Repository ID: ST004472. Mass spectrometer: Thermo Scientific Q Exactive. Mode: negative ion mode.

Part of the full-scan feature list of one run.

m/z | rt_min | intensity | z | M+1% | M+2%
156.991 | 1.86 | 6.4e4 | - | - | -
489.277 | 1.96 | 2.8e5 | 1 | 31 | 5
298.943 | 1.96 | 2.7e5 | 1 | 5 | -
98.949 | 1.96 | 5.8e4 | - | - | -
473.282 | 2.02 | 2.1e5 | 1 | 25 | -
309.174 | 2.03 | 1.1e5 | 1 | 15 | -
218.979 | 2.03 | 9.0e4 | - | - | -
265.148 | 2.04 | 3.0e5 | 1 | 12 | 5
250.145 | 2.05 | 1.5e5 | 1 | 15 | -
547.282 | 2.05 | 6.9e4 | 1 | 30 | -
187.007 | 2.05 | 3.9e4 | - | - | -
215.997 | 2.05 | 3.9e4 | - | - | -
200.986 | 2.06 | 1.2e5 | - | - | -
353.200 | 2.06 | 6.3e4 | 1 | 16 | -
499.149 | 2.06 | 6.1e4 | 1 | 21 | -
328.065 | 2.06 | 4.9e4 | - | - | -
172.991 | 2.07 | 1.9e5 | 1 | 7 | -
158.987 | 2.07 | 5.3e4 | - | - | -
146.908 | 2.08 | 2.2e5 | - | - | -
148.906 | 2.08 | 1.1e5 | - | - | -
135.945 | 2.09 | 3.9e4 | - | - | -
283.110 | 2.12 | 2.3e5 | 1 | 15 | -
229.958 | 2.13 | 4.7e4 | - | - | -
156.012 | 2.15 | 4.8e4 | - | - | -
126.859 | 2.15 | 4.1e4 | - | - | -
183.041 | 2.15 | 3.9e4 | - | - | -
300.870 | 2.17 | 6.0e4 | - | - | -
243.992 | 2.18 | 1.0e5 | - | - | -
188.905 | 2.18 | 6.9e4 | - | - | -
217.017 | 2.21 | 5.2e4 | - | - | -
239.013 | 2.21 | 4.7e4 | - | - | -
186.041 | 2.25 | 8.7e4 | - | - | -
126.953 | 2.26 | 1.4e5 | - | - | -
239.129 | 2.26 | 1.0e5 | - | - | -
248.080 | 2.27 | 1.5e5 | 2 | 20 | -
224.803 | 2.27 | 4.5e4 | - | - | -
194.906 | 2.30 | 2.1e5 | - | - | -
181.017 | 2.32 | 8.4e4 | 1 | 14 | -
82.954 | 2.36 | 1.3e5 | - | - | -
272.883 | 2.36 | 5.3e4 | - | - | -
246.008 | 2.37 | 2.2e5 | 1 | 10 | -
327.233 | 2.37 | 1.3e5 | 1 | 24 | -
84.951 | 2.39 | 4.6e4 | - | - | -
339.327 | 2.40 | 4.9e4 | - | - | -
311.295 | 2.41 | 3.7e5 | 1 | 19 | -
303.233 | 2.41 | 3.3e5 | 1 | 20 | -
297.280 | 2.41 | 4.1e4 | - | - | -
134.866 | 2.42 | 5.3e4 | - | - | -
136.863 | 2.42 | 3.9e4 | - | - | -
343.285 | 2.43 | 1.7e5 | 1 | 22 | 8
101.024 | 2.43 | 1.6e5 | - | - | -
132.868 | 2.43 | 1.5e5 | - | - | -
200.119 | 2.43 | 5.3e4 | - | - | -
150.056 | 2.43 | 4.2e4 | - | - | -
379.252 | 2.44 | 2.1e5 | 1 | 19 | -
91.022 | 2.44 | 2.0e5 | - | - | -
169.833 | 2.44 | 7.4e4 | - | - | -
567.535 | 2.44 | 6.1e4 | - | - | -
224.028 | 2.44 | 2.1e5 | - | - | -
134.865 | 2.44 | 8.2e4 | - | - | -
284.114 | 2.44 | 7.6e4 | - | - | -
371.077 | 2.44 | 6.7e4 | - | - | -
136.863 | 2.44 | 4.3e4 | - | - | -
267.232 | 2.44 | 4.1e4 | - | - | -
327.181 | 2.44 | 4.1e4 | - | - | -
179.038 | 2.45 | 4.3e5 | - | - | -
269.248 | 2.45 | 4.0e5 | 1 | 18 | -
177.996 | 2.45 | 7.1e4 | - | - | -
284.422 | 2.45 | 5.0e4 | - | - | -
121.004 | 2.45 | 4.4e4 | - | - | -
141.067 | 2.45 | 4.4e4 | - | - | -
351.221 | 2.46 | 3.4e5 | 1 | 13 | -
283.110 | 2.46 | 2.7e5 | 1 | 21 | -
283.414 | 2.46 | 2.1e5 | - | - | -
539.504 | 2.46 | 1.4e5 | 1 | 39 | -
167.836 | 2.46 | 1.0e5 | - | - | -
339.927 | 2.46 | 8.5e4 | - | - | -
968.223 | 2.46 | 6.7e4 | - | - | -
209.129 | 2.46 | 6.2e4 | - | - | -
391.288 | 2.46 | 5.1e4 | - | - | -
970.223 | 2.46 | 4.2e4 | - | - | -
161.035 | 2.46 | 3.9e4 | - | - | -
315.254 | 2.47 | 4.4e5 | 1 | 19 | 9
182.046 | 2.47 | 2.8e5 | 1 | 12 | -
511.472 | 2.47 | 2.3e5 | 1 | 37 | -
253.217 | 2.47 | 1.4e5 | 1 | 19 | -
221.104 | 2.47 | 1.2e5 | - | - | -
171.102 | 2.47 | 9.8e4 | - | - | -
151.040 | 2.47 | 8.1e4 | - | - | -
138.056 | 2.47 | 7.9e4 | - | - | -
915.597 | 2.47 | 7.5e4 | 1 | 54 | -
309.170 | 2.47 | 6.3e4 | - | - | -
105.046 | 2.47 | 6.1e4 | - | - | -
393.241 | 2.47 | 5.3e4 | - | - | -
165.109 | 2.47 | 4.8e4 | - | - | -
221.986 | 2.47 | 4.7e4 | - | - | -
138.953 | 2.47 | 4.3e4 | - | - | -
258.240 | 2.47 | 4.1e4 | - | - | -
168.066 | 2.47 | 3.9e4 | - | - | -
254.030 | 2.48 | 1.0e5 | - | - | -
106.041 | 2.48 | 9.9e4 | - | - | -
155.027 | 2.48 | 8.1e4 | - | - | -
118.005 | 2.48 | 6.7e4 | - | - | -
301.238 | 2.48 | 5.1e4 | - | - | -
114.019 | 2.48 | 5.1e4 | - | - | -
156.005 | 2.48 | 5.0e4 | - | - | -
773.588 | 2.49 | 2.0e5 | 1 | 56 | 16
163.040 | 2.49 | 9.4e4 | - | - | -
669.531 | 2.49 | 7.2e4 | - | - | -
894.204 | 2.49 | 6.5e4 | 1 | 86 | 65
821.186 | 2.49 | 5.7e4 | 1 | 61 | -
171.012 | 2.49 | 4.1e4 | - | - | -
241.217 | 2.50 | 4.2e5 | 1 | 17 | -
214.108 | 2.50 | 6.6e4 | - | - | -
621.473 | 2.51 | 3.6e5 | 1 | 36 | 9
149.024 | 2.51 | 1.6e5 | - | - | -
251.013 | 2.51 | 1.5e5 | - | - | -
277.181 | 2.51 | 6.7e4 | - | - | -
711.289 | 2.51 | 5.8e4 | - | - | -
969.223 | 2.51 | 5.2e4 | - | - | -
301.217 | 2.52 | 2.8e5 | 1 | 24 | -
820.186 | 2.52 | 7.8e4 | - | - | -
746.168 | 2.52 | 6.9e4 | 1 | 66 | 55
771.572 | 2.52 | 6.0e4 | 1 | 74 | -
533.420 | 2.52 | 4.6e4 | - | - | -
711.447 | 2.52 | 4.5e4 | - | - | -
156.066 | 2.52 | 4.1e4 | - | - | -
891.530 | 2.52 | 4.1e4 | - | - | -
357.938 | 2.52 | 3.9e4 | - | - | -
154.014 | 2.53 | 3.2e5 | 1 | 7 | -
599.489 | 2.53 | 3.2e5 | 1 | 40 | 8
473.399 | 2.53 | 3.1e5 | 1 | 35 | -
221.155 | 2.53 | 1.6e5 | - | - | -
698.286 | 2.53 | 8.5e4 | 1 | 45 | -
729.588 | 2.53 | 6.3e4 | 1 | 37 | -
605.478 | 2.53 | 5.9e4 | - | - | -
329.152 | 2.53 | 5.8e4 | - | - | -
571.457 | 2.53 | 4.8e4 | - | - | -
671.546 | 2.53 | 4.6e4 | - | - | -
110.025 | 2.53 | 4.0e4 | - | - | -
767.540 | 2.53 | 3.9e4 | - | - | -
297.243 | 2.54 | 3.8e5 | 1 | 18 | -
697.291 | 2.54 | 2.9e5 | 1 | 24 | 13
236.105 | 2.54 | 2.4e5 | - | - | -
356.171 | 2.54 | 2.3e5 | 1 | 18 | -
655.551 | 2.54 | 1.9e5 | 1 | 43 | -
213.186 | 2.54 | 1.6e5 | 1 | 15 | -
585.328 | 2.54 | 1.5e5 | 1 | 40 | -
431.139 | 2.54 | 1.3e5 | - | - | -
132.045 | 2.54 | 1.1e5 | - | - | -
615.448 | 2.54 | 1.0e5 | - | - | -
701.557 | 2.54 | 9.3e4 | 1 | 43 | -
672.149 | 2.54 | 7.1e4 | 1 | 43 | -
501.431 | 2.54 | 6.7e4 | - | - | -
598.130 | 2.54 | 5.5e4 | - | - | -
163.061 | 2.54 | 4.6e4 | - | - | -
681.296 | 2.54 | 4.0e4 | - | - | -
445.084 | 2.55 | 2.2e5 | - | - | -
135.045 | 2.55 | 1.5e5 | - | - | -
748.147 | 2.55 | 6.5e4 | 1 | 55 | -
587.416 | 2.55 | 5.6e4 | 1 | 47 | -
822.165 | 2.55 | 4.4e4 | - | - | -
148.040 | 2.55 | 4.2e4 | - | - | -
253.123 | 2.56 | 7.5e4 | - | - | -
221.082 | 2.57 | 1.3e5 | - | - | -
431.087 | 2.58 | 2.7e5 | 1 | 21 | 15
207.166 | 2.58 | 8.7e4 | - | - | -
537.147 | 2.58 | 6.9e4 | - | - | -
390.240 | 2.58 | 6.3e4 | - | - | -
595.541 | 2.58 | 5.2e4 | - | - | -
155.082 | 2.58 | 4.4e4 | - | - | -
205.065 | 2.59 | 1.1e5 | - | - | -
305.024 | 2.59 | 6.6e4 | - | - | -
188.951 | 2.59 | 6.0e4 | - | - | -
655.421 | 2.59 | 5.8e4 | - | - | -
120.045 | 2.59 | 5.6e4 | - | - | -
190.948 | 2.59 | 4.8e4 | - | - | -
150.013 | 2.59 | 4.4e4 | - | - | -
269.212 | 2.60 | 3.0e5 | 1 | 19 | -
250.145 | 2.60 | 2.0e5 | - | - | -
134.894 | 2.60 | 1.1e5 | - | - | -
164.974 | 2.60 | 8.4e4 | - | - | -
674.128 | 2.60 | 8.2e4 | 1 | 37 | -
291.196 | 2.61 | 2.1e5 | - | - | -
220.147 | 2.61 | 9.7e4 | - | - | -
505.176 | 2.61 | 8.3e4 | - | - | -
424.379 | 2.61 | 6.2e4 | - | - | -
750.127 | 2.61 | 5.6e4 | 1 | 50 | -
167.045 | 2.61 | 5.4e4 | - | - | -
185.154 | 2.62 | 2.1e5 | 1 | 11 | -
283.080 | 2.62 | 2.1e5 | 1 | 22 | -
357.068 | 2.62 | 1.3e5 | 1 | 21 | -
299.259 | 2.62 | 1.3e5 | - | - | -
401.088 | 2.62 | 1.1e5 | - | - | -
247.170 | 2.62 | 1.0e5 | - | - | -
600.109 | 2.62 | 8.3e4 | 1 | 34 | -
301.119 | 2.62 | 5.8e4 | - | - | -
450.093 | 2.62 | 5.4e4 | - | - | -
676.108 | 2.62 | 5.3e4 | - | - | -
113.024 | 2.63 | 7.8e4 | - | - | -
